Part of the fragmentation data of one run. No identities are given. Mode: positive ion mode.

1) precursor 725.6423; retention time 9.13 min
High (30-100%): 725.636 | Mid (10-30%): 542.486 666.474 59.063 | Low (0-10%): 413.270 335.123 666.666 666.516 370.354 369.348 707.719 413.257 102.130 690.614

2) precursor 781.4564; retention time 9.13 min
High (30-100%): 781.453 | Mid (10-30%): 88.113 550.490 680.622 722.484 598.489 746.606 184.073 | Low (0-10%): 764.635 521.450 578.524 522.456 549.494 743.450

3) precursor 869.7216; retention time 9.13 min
High (30-100%): 869.718 | Mid (10-30%): 575.503 613.482 | Low (0-10%): 589.484 277.217 615.502 179.143 782.567 587.461 784.582 809.527 275.207 184.070 711.564

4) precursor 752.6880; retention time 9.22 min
High (30-100%): 752.685 | Mid (10-30%): 88.114

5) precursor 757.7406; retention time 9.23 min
High (30-100%): 757.742 100.113 | Mid (10-30%): 697.587 | Low (0-10%): 337.240 338.247 83.087 184.073 696.579

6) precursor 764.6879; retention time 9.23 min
High (30-100%): 764.687 | Mid (10-30%): 100.113 | Low (0-10%): 682.620 579.532 702.604 369.353 746.688 102.129 465.387 343.261 467.400 575.489 679.618 466.403

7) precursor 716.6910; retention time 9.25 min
High (30-100%): 716.697 | Mid (10-30%): 59.064 | Low (0-10%): 165.092 699.550 88.113 609.270 166.091

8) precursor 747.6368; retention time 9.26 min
High (30-100%): 747.629 | Mid (10-30%): 687.576 184.075 | Low (0-10%): 369.350 88.115 59.063 689.574 681.621 102.131 361.231 103.139 89.119 301.206 689.549

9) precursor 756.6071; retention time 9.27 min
High (30-100%): 756.600 696.585 | Mid (10-30%): 337.241 | Low (0-10%): 184.072 687.563 671.586 397.291 636.529 100.111 369.346

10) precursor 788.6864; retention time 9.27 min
High (30-100%): 184.074 687.568 491.412 599.502 | Mid (10-30%): 771.649 601.520 185.079 | Low (0-10%): 703.539 577.526 517.424 489.397 100.112 468.410 603.523

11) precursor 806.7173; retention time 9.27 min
High (30-100%): 806.711 575.503 | Mid (10-30%): 88.114 184.073 577.517 495.436 | Low (0-10%): 549.486 603.531 702.602 789.661 521.456 747.492 547.468 533.418

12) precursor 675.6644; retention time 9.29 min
High (30-100%): 640.627 | Mid (10-30%): 360.352 675.664

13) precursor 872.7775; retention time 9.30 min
High (30-100%): 855.738 | Mid (10-30%): 577.518 599.498 837.728 | Low (0-10%): 573.487 785.583 261.223 184.073 616.509

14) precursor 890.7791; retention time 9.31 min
High (30-100%): 855.741 890.776 | Mid (10-30%): 577.517 599.502 573.486 837.731 | Low (0-10%): 261.221 617.502 575.500 591.490 873.741

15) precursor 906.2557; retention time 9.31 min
High (30-100%): 906.257 429.088 | Mid (10-30%): 355.070 341.018 | Low (0-10%): 281.051 221.085 503.107 889.232 295.103 207.032 415.036 266.998 400.982 651.143

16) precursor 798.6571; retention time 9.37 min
High (30-100%): 798.657 575.505 | Mid (10-30%): 391.285 525.390 | Low (0-10%): 501.389 149.024 713.575 184.073 499.374 161.133 167.033 780.581 501.412 577.530

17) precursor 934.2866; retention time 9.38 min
High (30-100%): 934.285 | Low (0-10%): 921.757 921.784 637.299 603.528 88.114 921.728 623.508

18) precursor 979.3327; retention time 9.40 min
High (30-100%): 979.328 | Mid (10-30%): 88.114 | Low (0-10%): 919.568 919.393 89.116 935.554 914.505 894.690 894.732 921.718 894.760 894.574 859.551 919.771

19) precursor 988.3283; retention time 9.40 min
High (30-100%): 988.334 | Low (0-10%): 100.114 669.484 953.615 893.518 907.528 669.507 88.115 243.215 971.718 928.447 928.511 821.518 131.087

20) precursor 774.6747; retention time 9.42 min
High (30-100%): 774.673 | Mid (10-30%): 88.113 | Low (0-10%): 184.072 756.557 551.504 518.492 689.578 757.624 501.390 756.535 262.260

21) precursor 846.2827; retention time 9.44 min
High (30-100%): 846.289 | Mid (10-30%): 221.086 295.099 369.122 | Low (0-10%): 759.580 281.048 829.254 786.527 207.030 829.282 758.578 589.478 685.546 551.508

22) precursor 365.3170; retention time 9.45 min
High (30-100%): 365.321 | Mid (10-30%): 157.102 | Low (0-10%): 203.050 211.149 171.119 253.195 168.097 225.163 347.277 225.169 81.072 252.188 155.089 145.104

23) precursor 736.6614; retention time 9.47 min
High (30-100%): 736.659 | Mid (10-30%): 701.578 683.566 463.380 551.511 | Low (0-10%): 431.298 431.280 74.099 439.388 701.614 519.445 701.553 719.666 179.002

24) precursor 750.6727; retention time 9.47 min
High (30-100%): 750.673 | Mid (10-30%): 88.114 549.486 | Low (0-10%): 477.395 479.410 451.380 493.425 521.456 491.409 577.516

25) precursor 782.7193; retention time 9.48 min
High (30-100%): 782.716 184.074 | Mid (10-30%): 88.113 551.504 723.490 | Low (0-10%): 523.462 577.521 579.527 599.496 780.099

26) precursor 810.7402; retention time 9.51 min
High (30-100%): 810.732 184.073 | Mid (10-30%): 88.113 578.524 551.494 | Low (0-10%): 579.526 627.518 751.522 577.520 627.588 523.462 550.496

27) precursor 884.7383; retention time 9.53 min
High (30-100%): 884.741 575.503 | Mid (10-30%): 573.487 867.703 | Low (0-10%): 625.519 601.517 611.464 599.503

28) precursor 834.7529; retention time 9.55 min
High (30-100%): 834.744 | Mid (10-30%): 575.501 88.114 603.534 | Low (0-10%): 549.485 547.473 577.516 817.688 523.470 184.073 521.454 561.451

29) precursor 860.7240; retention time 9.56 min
High (30-100%): 601.517 88.113 | Mid (10-30%): 549.486 573.488 575.505 | Low (0-10%): 759.570 577.515 843.706 800.432 184.072

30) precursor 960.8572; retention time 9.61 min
High (30-100%): 649.514 | Mid (10-30%): 943.753 943.666 88.114 639.487 925.786 647.500 625.515 640.429 943.805 | Low (0-10%): 641.447 257.223 943.702 613.483

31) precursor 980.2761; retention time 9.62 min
High (30-100%): 980.273 | Mid (10-30%): 429.088 503.107 355.070 281.051 | Low (0-10%): 341.018 221.085 415.037 963.249 295.103 207.032 369.122 147.066 266.999

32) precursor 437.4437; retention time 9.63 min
High (30-100%): 88.113 392.287 256.958 | Mid (10-30%): 350.344 149.024 150.029 354.222 | Low (0-10%): 402.339 207.118 102.130 350.327

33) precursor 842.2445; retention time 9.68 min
High (30-100%): 842.246 545.457 355.069 371.102 599.501 | Mid (10-30%): 281.051 825.701 547.476 429.090 341.018 356.072 445.122 597.490 372.100

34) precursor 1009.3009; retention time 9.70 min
High (30-100%): 1009.296 | Low (0-10%): 949.505 850.540 643.398

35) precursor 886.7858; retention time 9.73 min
High (30-100%): 575.502 | Mid (10-30%): 869.718 | Low (0-10%): 577.517 613.478

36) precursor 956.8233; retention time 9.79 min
High (30-100%): 956.812 874.695 | Low (0-10%): 871.676 898.686 88.114 898.723 605.547 798.661 798.688 939.746 635.509 623.509

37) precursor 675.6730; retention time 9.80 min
High (30-100%): 658.648 338.342 | Mid (10-30%): 675.678 640.632 | Low (0-10%): 321.309

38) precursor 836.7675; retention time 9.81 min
High (30-100%): 836.763 | Mid (10-30%): 88.114 577.517 | Low (0-10%): 549.486 551.501 523.473 605.548 819.701 834.087 575.503

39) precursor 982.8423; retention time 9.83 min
High (30-100%): 982.834 900.707 | Mid (10-30%): 897.693 924.713 965.734 | Low (0-10%): 88.113 965.704 899.699

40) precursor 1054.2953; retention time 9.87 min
High (30-100%): 1054.289 | Mid (10-30%): 355.070 429.088 503.106 281.051 | Low (0-10%): 221.085 1037.265 341.019 577.125 415.036 295.104 369.122 207.033 266.999

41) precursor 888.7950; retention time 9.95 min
High (30-100%): 577.517 | Mid (10-30%): 871.734 | Low (0-10%): 575.501 615.497 88.114

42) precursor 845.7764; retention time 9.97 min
High (30-100%): 548.473 600.504 828.712 550.489 547.470 574.489 572.474 549.485 546.458 599.501 | Mid (10-30%): 573.486 571.470 545.455 576.505

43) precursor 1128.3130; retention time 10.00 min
High (30-100%): 1128.311 | Mid (10-30%): 429.089 355.069 | Low (0-10%): 503.105 281.051 1111.285 221.084 341.018 295.103 577.122 415.035 369.121 207.033 651.144

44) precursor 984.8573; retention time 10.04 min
High (30-100%): 902.728 | Low (0-10%): 899.705 926.726 901.718 926.765 826.693

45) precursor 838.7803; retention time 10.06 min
High (30-100%): 838.780 | Mid (10-30%): 88.113 | Low (0-10%): 551.497 761.502 579.530 523.465 184.074 821.695 550.470 565.477 537.478 773.516 573.487 560.481

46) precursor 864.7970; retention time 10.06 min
High (30-100%): 864.790 | Mid (10-30%): 88.114 577.518 | Low (0-10%): 605.545 551.501 549.485 584.475

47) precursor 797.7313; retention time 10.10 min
High (30-100%): 797.731 | Mid (10-30%): 523.462 524.467 | Low (0-10%): 497.447 551.493 580.524 522.463 498.450 552.496 579.527 496.439 495.431 525.481 550.494

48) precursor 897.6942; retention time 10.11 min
High (30-100%): 880.745 576.505 600.504 602.520 598.490 575.502 599.502 624.506 601.518 | Mid (10-30%): 597.487 626.519 623.501 862.735 550.486

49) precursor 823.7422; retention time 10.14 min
High (30-100%): 823.746 | Mid (10-30%): 549.479 550.482 525.475 524.473 577.508 578.513 | Low (0-10%): 526.477 548.473 523.466 576.503 552.497 522.456 551.498

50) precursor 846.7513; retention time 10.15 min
High (30-100%): 549.484 573.483 601.514 575.499 846.748 547.468 829.723 | Mid (10-30%): 263.237 | Low (0-10%): 811.713 577.514 603.530 844.051 551.505 313.274

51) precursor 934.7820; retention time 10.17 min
High (30-100%): 934.782 | Mid (10-30%): 589.516 916.843 | Low (0-10%): 852.706 612.606 613.516 917.753 647.499 649.512 587.497 635.504 264.271 637.522 615.542

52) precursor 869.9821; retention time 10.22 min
High (30-100%): 782.561 89.117 782.589 595.551 588.593 866.984 | Mid (10-30%): 768.560 88.113 604.533

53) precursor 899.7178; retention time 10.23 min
High (30-100%): 882.759 602.519 600.505 601.516 599.501 604.535 | Mid (10-30%): 603.535 864.750 | Low (0-10%): 626.521 263.237 576.506 896.918 339.290 575.503

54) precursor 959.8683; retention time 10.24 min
High (30-100%): 959.867 877.723 | Mid (10-30%): 102.129 | Low (0-10%): 103.132 801.681

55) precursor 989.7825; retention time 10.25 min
High (30-100%): 904.745 | Mid (10-30%): 929.707 371.103 355.075 | Low (0-10%): 266.997 972.742 429.073

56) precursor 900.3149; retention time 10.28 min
High (30-100%): 602.519 600.504 882.758 601.515 604.535 599.500 900.305 603.530 | Mid (10-30%): 626.519 576.504 578.519 598.488 625.514 595.847

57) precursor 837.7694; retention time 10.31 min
High (30-100%): 837.762 | Mid (10-30%): 564.503 538.492 | Low (0-10%): 578.521 537.487 563.504 577.514 549.488 550.488 592.538 566.523 581.510 575.499 555.498

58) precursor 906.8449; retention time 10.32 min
High (30-100%): 906.837 102.129 | Low (0-10%): 624.504

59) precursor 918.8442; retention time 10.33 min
High (30-100%): 918.842 88.114 | Mid (10-30%): 613.889 | Low (0-10%): 603.536

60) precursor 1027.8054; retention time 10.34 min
High (30-100%): 371.098 355.068 356.066 372.102 429.085 445.114 341.011 445.133 602.530 431.089 281.050 | Mid (10-30%): 447.129 373.093 854.707

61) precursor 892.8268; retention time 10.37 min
High (30-100%): 892.822 | Mid (10-30%): 88.113 | Low (0-10%): 827.656 577.524 579.520 577.496 552.507 832.751 579.550 857.694 575.379 575.493 576.522 100.117

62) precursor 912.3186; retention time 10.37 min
High (30-100%): 912.312 | Mid (10-30%): 608.858 607.848 609.864 610.872 | Low (0-10%): 611.875 612.882 613.884 606.846 613.907

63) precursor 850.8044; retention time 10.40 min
High (30-100%): 577.511 576.506 551.498 552.505 553.509 | Mid (10-30%): 575.503 550.490 579.524 578.518 | Low (0-10%): 549.483 605.542 604.536 833.747

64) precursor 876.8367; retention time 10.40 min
High (30-100%): 603.523 577.509 602.520 576.505 579.523 578.520 859.763 575.502 601.517 | Mid (10-30%): 605.540 | Low (0-10%): 604.537 841.751 873.990 263.237

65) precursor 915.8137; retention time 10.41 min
High (30-100%): 915.809 611.878 612.884 610.871 | Mid (10-30%): 613.887 | Low (0-10%): 59.063 609.862 897.878 879.747

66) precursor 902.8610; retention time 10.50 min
High (30-100%): 603.532 | Mid (10-30%): 605.543 601.516 885.781 602.522 604.539 629.544 | Low (0-10%): 578.521 579.524 600.507 577.518 628.538 607.557 606.554

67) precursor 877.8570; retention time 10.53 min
High (30-100%): 578.519 604.535 577.515 603.531 | Mid (10-30%): 860.775 | Low (0-10%): 576.505 265.253 580.530 875.000

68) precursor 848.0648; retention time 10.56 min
High (30-100%): 550.517 549.482 602.521 574.591 577.523

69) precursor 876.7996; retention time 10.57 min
High (30-100%): 577.514 603.529 876.794 | Mid (10-30%): 575.500 859.770 579.520 | Low (0-10%): 605.537 265.252 579.457 579.090 874.000 578.904 578.523 339.289

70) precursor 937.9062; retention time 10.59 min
High (30-100%): 855.737 102.129 | Mid (10-30%): 103.134 | Low (0-10%): 599.505 577.514 902.796 855.795 600.523 592.519

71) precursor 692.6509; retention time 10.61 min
High (30-100%): 370.355 371.358 369.351 | Low (0-10%): 675.593

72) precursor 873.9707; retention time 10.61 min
High (30-100%): 576.507 600.500 786.597 575.503 856.739 | Mid (10-30%): 578.527 574.583 577.512 573.483 603.544 599.508 574.491 576.585 602.543

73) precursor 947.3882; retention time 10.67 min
High (30-100%): 947.382 | Mid (10-30%): 642.927 644.940 611.872 | Low (0-10%): 643.925 643.950 907.758 612.888 88.113 907.779 610.876 610.861 645.945 613.895

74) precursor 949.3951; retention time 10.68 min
High (30-100%): 949.399 644.941 | Mid (10-30%): 645.946 612.881 | Low (0-10%): 613.887 643.931 88.113 646.960 102.129

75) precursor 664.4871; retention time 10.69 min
High (30-100%): 369.350 367.333 647.438 | Mid (10-30%): 552.332 563.407 496.284 102.131 440.224 | Low (0-10%): 88.114 608.419 147.116

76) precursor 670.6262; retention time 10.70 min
High (30-100%): 371.358 670.630 372.362 370.353 373.364 | Mid (10-30%): 369.355 | Low (0-10%): 163.146 245.217 148.122

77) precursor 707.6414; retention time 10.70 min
High (30-100%): 707.643 | Mid (10-30%): 59.063 | Low (0-10%): 610.520 689.659 339.205 59.082 184.079

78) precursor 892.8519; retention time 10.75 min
High (30-100%): 593.545 619.559 577.517 592.537 591.530 605.543 | Mid (10-30%): 604.538 578.523 579.525 618.556 857.706 590.521 | Low (0-10%): 827.662 595.556

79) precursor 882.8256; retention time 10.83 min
High (30-100%): 882.829 | Mid (10-30%): 608.559 609.567 581.534 | Low (0-10%): 580.530 579.529 582.548 607.556 577.519 583.542 552.506 553.509 605.551 551.502

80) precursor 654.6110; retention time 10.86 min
High (30-100%): 369.352 654.615 | Mid (10-30%): 367.335 | Low (0-10%): 161.134

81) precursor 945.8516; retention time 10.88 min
High (30-100%): 945.858 | Mid (10-30%): 646.581 | Low (0-10%): 645.575 928.844 604.530 647.592 648.597 858.750 935.812 872.778 576.513 858.728 602.527 575.507

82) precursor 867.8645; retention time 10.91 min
High (30-100%): 580.537 579.533

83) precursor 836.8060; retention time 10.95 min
High (30-100%): 563.536 836.803 537.522 | Mid (10-30%): 819.778 577.518 | Low (0-10%): 551.504 565.559 591.568

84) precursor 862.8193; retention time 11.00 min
High (30-100%): 862.817 589.552 565.554 563.538 | Mid (10-30%): 577.517 845.795 575.505 591.568 | Low (0-10%): 561.523 603.532

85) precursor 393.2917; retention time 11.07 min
High (30-100%): 149.023 150.027 393.290 151.029 | Mid (10-30%): 167.036 168.037 281.166 169.039 | Low (0-10%): 297.908 255.908 122.034 272.959 263.157 57.073

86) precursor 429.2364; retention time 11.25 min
High (30-100%): 165.091 429.239 | Mid (10-30%): 163.111 205.120 401.345 191.107 149.094 411.360 219.139 | Low (0-10%): 233.156 201.124 203.147 177.090 102.131

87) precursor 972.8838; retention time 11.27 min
High (30-100%): 972.890 | Mid (10-30%): 673.613 675.625 | Low (0-10%): 601.516 603.537 699.625 575.500 677.639 573.488 955.873 671.601 701.642 649.624 577.520

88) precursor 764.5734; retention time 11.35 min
High (30-100%): 764.574 | Mid (10-30%): 579.538 102.129 | Low (0-10%): 663.466 623.525 705.490 88.113 439.335 184.075 575.500 98.100 623.487

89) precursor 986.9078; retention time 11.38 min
High (30-100%): 986.906 | Mid (10-30%): 601.515 687.624 689.638 | Low (0-10%): 969.882 713.646 691.655 685.614 715.654 603.532 663.626 573.481

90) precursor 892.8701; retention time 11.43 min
High (30-100%): 892.867 593.585 619.600 | Mid (10-30%): 591.569 875.842 577.516 | Low (0-10%): 827.660 605.549 647.632 857.707 621.620 563.534 369.354 565.554

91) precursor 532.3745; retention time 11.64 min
High (30-100%): 515.413 532.382 329.212 | Mid (10-30%): 143.015 515.363 | Low (0-10%): 403.231 133.086 277.218 161.026

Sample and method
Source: Rattus norvegicus
Method: RP LC-QTOF
Material: plasma
Project: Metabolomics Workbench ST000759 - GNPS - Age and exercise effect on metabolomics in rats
